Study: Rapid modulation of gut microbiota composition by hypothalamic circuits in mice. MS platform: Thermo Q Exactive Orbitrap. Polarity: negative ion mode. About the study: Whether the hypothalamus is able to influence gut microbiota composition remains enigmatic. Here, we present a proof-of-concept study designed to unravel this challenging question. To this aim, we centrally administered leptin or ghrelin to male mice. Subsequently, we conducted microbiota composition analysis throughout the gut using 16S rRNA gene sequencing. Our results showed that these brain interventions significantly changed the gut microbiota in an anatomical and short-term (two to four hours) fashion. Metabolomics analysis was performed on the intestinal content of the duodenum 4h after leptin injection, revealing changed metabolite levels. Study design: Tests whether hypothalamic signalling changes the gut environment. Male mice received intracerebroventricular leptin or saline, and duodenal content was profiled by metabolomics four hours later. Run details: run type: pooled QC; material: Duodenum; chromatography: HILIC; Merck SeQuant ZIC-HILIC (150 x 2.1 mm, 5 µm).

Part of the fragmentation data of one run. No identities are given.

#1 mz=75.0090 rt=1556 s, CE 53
strong (>30%): 75.0091
medium (5-30%): 54.3776 62.8795

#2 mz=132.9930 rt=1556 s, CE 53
strong (>30%): 68.9959
medium (5-30%): 64.8884 78.9422 115.0052

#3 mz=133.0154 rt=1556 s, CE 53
strong (>30%): 68.9958
medium (5-30%): 71.0142 133.0156

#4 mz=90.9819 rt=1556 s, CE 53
strong (>30%): 53.4975 61.7631 64.4173 83.6052

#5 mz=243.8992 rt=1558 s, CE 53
strong (>30%): 61.9884
weak (<5%): 91.9915 103.9214 243.8992

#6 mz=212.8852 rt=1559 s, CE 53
strong (>30%): 61.9883 120.9004
medium (5-30%): 91.9930 151.1009 180.8021 184.9027

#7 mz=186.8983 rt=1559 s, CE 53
strong (>30%): 61.9884 122.8958
medium (5-30%): 186.8988
weak (<5%): 56.7070 64.2419 64.3579 86.4329 92.5456 95.8086

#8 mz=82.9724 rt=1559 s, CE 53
strong (>30%): 55.4671 57.6114 57.6549 62.6615 70.6432 71.9862

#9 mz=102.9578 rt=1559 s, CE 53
strong (>30%): 52.1937 54.4018 57.3146 61.9884 63.2142 68.5947 69.9583 91.9904

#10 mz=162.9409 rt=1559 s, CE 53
strong (>30%): 61.9883
medium (5-30%): 53.8923 61.0780 87.0104 91.9922 121.8824

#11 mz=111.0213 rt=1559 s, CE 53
strong (>30%): 78.6742 104.2136 111.0221

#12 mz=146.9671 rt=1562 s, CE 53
strong (>30%): 61.9883

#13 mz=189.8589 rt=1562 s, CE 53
strong (>30%): 61.9883 143.8665 161.8771
medium (5-30%): 189.8595

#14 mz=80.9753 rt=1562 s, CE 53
strong (>30%): 50.5134 55.9324 65.4778 74.8876

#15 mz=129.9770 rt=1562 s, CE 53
strong (>30%): 61.9883
weak (<5%): 91.9914

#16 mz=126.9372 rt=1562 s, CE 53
strong (>30%): 82.9465
medium (5-30%): 51.4802 51.6870 64.6766 67.8708 67.9598 69.3096 79.1382 84.4682 111.4953

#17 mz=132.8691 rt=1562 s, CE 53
strong (>30%): 68.9957 132.8694
medium (5-30%): 71.0142 82.0732 91.9901 115.0044

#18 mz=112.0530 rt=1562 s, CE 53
strong (>30%): 112.0531
medium (5-30%): 51.5567 53.1432 54.4103 58.7971 87.2939

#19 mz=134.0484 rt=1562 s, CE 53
strong (>30%): 107.0377 134.0485
medium (5-30%): 51.4368 61.8585 68.0257 84.1649

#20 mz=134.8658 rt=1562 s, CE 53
strong (>30%): 65.0146 92.0262 134.8669
medium (5-30%): 66.0100 87.0798 89.0252

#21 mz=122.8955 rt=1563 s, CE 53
strong (>30%): 50.2515 50.8467 67.2260 88.7796

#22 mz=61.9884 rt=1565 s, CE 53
strong (>30%): 61.9883

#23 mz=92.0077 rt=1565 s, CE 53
strong (>30%): 75.0057 87.8636

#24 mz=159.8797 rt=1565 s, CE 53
strong (>30%): 61.9884 141.8694 159.8802
medium (5-30%): 91.9887 135.9737 146.8514

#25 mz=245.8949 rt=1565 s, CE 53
strong (>30%): 61.9883

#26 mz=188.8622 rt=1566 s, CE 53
strong (>30%): 61.9883 142.8693
medium (5-30%): 56.9577 91.9908 124.8928 160.8803

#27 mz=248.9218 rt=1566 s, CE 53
strong (>30%): 99.9268
medium (5-30%): 63.0638 165.1897 224.0814

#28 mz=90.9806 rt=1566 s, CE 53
strong (>30%): 73.5448 76.2234 81.2480

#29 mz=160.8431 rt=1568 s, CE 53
strong (>30%): 160.8434
weak (<5%): 53.5599 59.6549 61.5714 62.3777 70.4049 87.8827

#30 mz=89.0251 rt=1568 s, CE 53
strong (>30%): 89.0251
weak (<5%): 51.2387 58.1283 58.4154 71.0142 79.6990

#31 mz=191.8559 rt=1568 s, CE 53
strong (>30%): 61.9884 145.8635 163.8738
medium (5-30%): 70.0429 91.9917 191.8562
weak (<5%): 56.9958 84.9519

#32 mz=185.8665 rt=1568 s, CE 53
strong (>30%): 61.9883 139.8742 157.8852
medium (5-30%): 57.9756 81.9598 91.9921

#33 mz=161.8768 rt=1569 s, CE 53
strong (>30%): 91.9894 143.8666 161.8774
medium (5-30%): 52.6157 53.4402 70.8232 72.8232 81.6063 83.6364

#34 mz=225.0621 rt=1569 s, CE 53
strong (>30%): 61.9886 87.9261 89.0250 104.9296
medium (5-30%): 74.0525 174.0877

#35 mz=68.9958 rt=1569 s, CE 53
strong (>30%): 53.6604 59.7646 60.0791 60.6005 62.6778

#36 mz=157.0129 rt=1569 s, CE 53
strong (>30%): 55.2500 89.0251 91.9889 104.5275 140.5207
medium (5-30%): 54.2508 62.6511 107.9095

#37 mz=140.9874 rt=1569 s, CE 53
strong (>30%): 50.6774 62.6529 83.8821 100.8465 103.7030

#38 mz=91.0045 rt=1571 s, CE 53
strong (>30%): 60.2166 61.5875 63.4224 65.4506 73.1023

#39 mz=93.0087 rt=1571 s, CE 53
strong (>30%): 65.0144 74.0874 88.8679

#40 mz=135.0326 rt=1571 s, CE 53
strong (>30%): 65.0145 92.0263 135.0329
medium (5-30%): 60.8982 66.0099 70.0924 89.0253 91.9911 120.0104

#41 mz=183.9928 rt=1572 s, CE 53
strong (>30%): 68.9959 69.9992
medium (5-30%): 57.9758 63.0477 112.9873 113.9906

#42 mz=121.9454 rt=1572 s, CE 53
strong (>30%): 61.9884
medium (5-30%): 66.0349 91.9928
weak (<5%): 54.2382

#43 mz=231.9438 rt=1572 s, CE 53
strong (>30%): 61.9883
medium (5-30%): 99.9266
weak (<5%): 98.0425 152.9409

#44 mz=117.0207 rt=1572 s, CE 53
strong (>30%): 73.0298 99.9268
medium (5-30%): 117.0208

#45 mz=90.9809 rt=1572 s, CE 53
strong (>30%): 59.9853 69.3834

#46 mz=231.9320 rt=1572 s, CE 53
strong (>30%): 61.9883
medium (5-30%): 99.9267 222.8402
weak (<5%): 143.8889 225.8298

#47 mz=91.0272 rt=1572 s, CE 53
strong (>30%): 53.4374 54.9491 72.4316

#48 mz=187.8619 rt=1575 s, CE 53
strong (>30%): 61.9883 141.8695 159.8801
medium (5-30%): 187.8620

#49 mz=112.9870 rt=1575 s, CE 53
strong (>30%): 68.9958
weak (<5%): 112.9871

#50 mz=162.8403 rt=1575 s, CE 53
strong (>30%): 162.8405
medium (5-30%): 61.9884
weak (<5%): 64.0491 91.9901

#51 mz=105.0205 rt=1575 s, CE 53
strong (>30%): 59.0140
medium (5-30%): 70.6990 71.2008 78.8631 81.4004 84.9430

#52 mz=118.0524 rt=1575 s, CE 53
strong (>30%): 55.9325 65.0158 74.0254 83.1020 91.9910

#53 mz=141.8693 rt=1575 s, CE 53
strong (>30%): 59.0463 65.3954 67.3928 72.5066 89.5303 91.9919 118.7273

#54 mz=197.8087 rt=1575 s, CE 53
strong (>30%): 61.9884
medium (5-30%): 65.0542 85.9684 136.0731 162.8400

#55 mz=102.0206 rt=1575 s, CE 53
strong (>30%): 54.9317 56.1490 58.4912 66.8616 73.3474 75.0292 89.8525 92.0884

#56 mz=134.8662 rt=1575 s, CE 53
strong (>30%): 65.0146 92.0263 134.8666
medium (5-30%): 50.9500 66.0097 89.0252

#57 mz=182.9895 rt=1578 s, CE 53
strong (>30%): 68.9958
medium (5-30%): 112.9871

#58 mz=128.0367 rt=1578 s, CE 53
strong (>30%): 128.0365
medium (5-30%): 55.4323

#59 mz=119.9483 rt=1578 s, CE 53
strong (>30%): 61.9884

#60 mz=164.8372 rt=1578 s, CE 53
strong (>30%): 164.8374
medium (5-30%): 56.9677 61.9883 91.9914 114.0647

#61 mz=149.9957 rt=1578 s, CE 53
strong (>30%): 53.0680 73.0263 91.9884 106.0058 121.1216 149.9958

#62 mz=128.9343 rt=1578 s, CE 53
strong (>30%): 84.9437
medium (5-30%): 56.9297 121.0320

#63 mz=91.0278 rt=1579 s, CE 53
strong (>30%): 51.8653 52.6540 54.4110 58.6797 59.3696 62.2577 63.2747 64.9415 71.7383

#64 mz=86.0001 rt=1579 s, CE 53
strong (>30%): 86.0002
medium (5-30%): 55.6575 62.2714 79.0748

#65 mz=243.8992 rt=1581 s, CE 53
strong (>30%): 61.9884
medium (5-30%): 103.9214
weak (<5%): 89.9266 91.9929

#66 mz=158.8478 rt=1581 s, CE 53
strong (>30%): 91.9893 125.1422 131.8624 150.8400 158.8481

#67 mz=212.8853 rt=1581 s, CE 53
strong (>30%): 61.9883 120.9003
medium (5-30%): 157.1402 184.9037

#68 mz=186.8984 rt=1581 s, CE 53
strong (>30%): 61.9883 122.8957
medium (5-30%): 91.9927
weak (<5%): 144.8127

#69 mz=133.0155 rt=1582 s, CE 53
strong (>30%): 68.9959
medium (5-30%): 71.0139 115.0051

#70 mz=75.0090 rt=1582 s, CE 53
strong (>30%): 75.0091
medium (5-30%): 55.2025 58.7938 59.7510 62.0732 62.0768

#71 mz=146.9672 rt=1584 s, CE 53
strong (>30%): 61.9884

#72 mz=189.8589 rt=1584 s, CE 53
strong (>30%): 61.9884 143.8664 161.8771
medium (5-30%): 189.8591

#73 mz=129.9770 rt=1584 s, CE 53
strong (>30%): 61.9883

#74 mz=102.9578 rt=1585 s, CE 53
strong (>30%): 56.4316 59.0138 64.3014
